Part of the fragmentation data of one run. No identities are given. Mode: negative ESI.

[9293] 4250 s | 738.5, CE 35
279.2,100
280.2,14
476.2,15

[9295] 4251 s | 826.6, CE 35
279.2,5
764.4,10
765.6,8
766.3,100
767.3,21
778.0,6
779.5,8
780.2,55

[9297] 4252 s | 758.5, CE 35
712.2,100

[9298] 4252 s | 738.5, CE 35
279.2,100
280.3,17
476.2,17

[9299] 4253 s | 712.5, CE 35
255.0,7
271.3,8
277.1,12
278.1,4
532.4,100
533.4,24
550.4,62
551.5,10

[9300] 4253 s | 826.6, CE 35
764.3,11
766.3,100
767.3,11
780.0,59

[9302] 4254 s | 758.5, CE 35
712.3,100

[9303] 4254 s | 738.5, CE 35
279.1,100
280.3,15
476.2,16

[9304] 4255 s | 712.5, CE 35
255.3,7
271.2,7
277.2,14
452.2,4
532.4,100
533.4,25
550.3,47
551.4,12

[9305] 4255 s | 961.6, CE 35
914.4,9
915.1,100

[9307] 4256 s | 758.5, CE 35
712.3,100

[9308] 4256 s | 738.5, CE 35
279.2,100
280.2,14
476.2,16

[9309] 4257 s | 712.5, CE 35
255.3,4
271.2,10
277.2,15
532.3,100
533.5,20
550.4,54
551.5,11

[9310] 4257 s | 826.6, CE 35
764.3,12
766.3,100
767.4,14
778.1,5
779.4,7
780.1,51

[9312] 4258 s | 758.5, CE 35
712.3,100

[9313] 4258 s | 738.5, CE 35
279.2,100
280.2,17
476.1,14

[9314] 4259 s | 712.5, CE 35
271.2,5
277.2,18
532.4,100
533.4,22
550.3,44
551.4,8

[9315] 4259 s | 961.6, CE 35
915.1,100

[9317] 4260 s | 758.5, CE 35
712.3,100

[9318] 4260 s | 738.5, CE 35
279.1,100
280.1,17
476.1,13

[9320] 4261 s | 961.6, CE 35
915.2,100

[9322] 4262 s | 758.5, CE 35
712.3,100

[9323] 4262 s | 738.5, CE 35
279.2,100
280.3,18
476.2,17
477.3,5

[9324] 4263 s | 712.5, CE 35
255.2,7
271.3,8
277.2,16
532.4,100
533.5,15
550.3,54
551.4,10

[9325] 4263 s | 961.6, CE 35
915.1,100

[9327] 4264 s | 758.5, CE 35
712.3,100

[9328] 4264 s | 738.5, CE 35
279.2,100
280.3,16
476.1,13

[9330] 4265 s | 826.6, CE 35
764.3,11
765.4,7
766.3,100
767.4,9
778.1,7
779.5,8
780.1,53

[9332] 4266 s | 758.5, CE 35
712.3,100

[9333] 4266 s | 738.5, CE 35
279.2,100
280.2,14
476.1,17

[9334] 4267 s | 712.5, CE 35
255.2,4
271.2,8
277.2,16
278.3,4
532.4,100
533.5,28
550.3,54
551.4,11

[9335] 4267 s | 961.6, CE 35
914.4,7
915.1,100

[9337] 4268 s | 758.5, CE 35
712.3,100

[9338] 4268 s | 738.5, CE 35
279.2,100
280.2,15
476.1,14

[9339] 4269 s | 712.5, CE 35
255.3,5
271.3,9
277.3,11
278.3,5
532.4,100
533.4,26
550.3,54
551.5,12

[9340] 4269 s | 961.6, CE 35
915.1,100

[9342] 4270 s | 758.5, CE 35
712.3,100

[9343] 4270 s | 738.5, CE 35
279.2,100
280.1,17
476.3,14

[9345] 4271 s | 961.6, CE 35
915.1,100

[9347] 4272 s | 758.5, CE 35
712.3,100

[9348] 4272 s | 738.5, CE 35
279.2,100
280.2,18
476.2,15

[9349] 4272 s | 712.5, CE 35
255.1,4
271.2,10
277.1,14
532.3,100
533.4,22
550.4,43
551.4,7

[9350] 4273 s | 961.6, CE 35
915.1,100

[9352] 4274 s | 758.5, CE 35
712.2,100

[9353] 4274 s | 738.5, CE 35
279.2,100
280.2,16
476.2,16

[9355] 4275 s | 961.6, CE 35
915.1,100

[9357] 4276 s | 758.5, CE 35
712.3,100

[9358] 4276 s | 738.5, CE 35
279.2,100
280.3,18
476.1,18

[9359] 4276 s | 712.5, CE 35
255.2,4
271.3,8
277.2,13
532.4,100
533.4,19
550.3,50
551.5,10

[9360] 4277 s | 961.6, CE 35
915.1,100

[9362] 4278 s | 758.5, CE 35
712.3,100

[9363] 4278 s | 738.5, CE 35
279.1,100
280.2,14
476.1,16

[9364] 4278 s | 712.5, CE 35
271.2,5
277.2,13
532.4,100
533.4,17
550.3,53
551.3,11

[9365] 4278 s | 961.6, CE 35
914.7,13
915.3,100

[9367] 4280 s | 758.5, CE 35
712.3,100

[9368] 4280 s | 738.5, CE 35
279.1,100
280.3,15
476.1,15

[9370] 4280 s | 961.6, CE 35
914.6,10
915.2,100

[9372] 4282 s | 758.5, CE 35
712.4,100

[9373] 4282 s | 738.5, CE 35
279.2,100
280.3,16
476.1,14

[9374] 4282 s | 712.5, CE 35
271.2,9
277.2,20
532.3,100
533.5,21
550.3,51
551.4,8

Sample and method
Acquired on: Thermo Scientific LTQ FT
Repository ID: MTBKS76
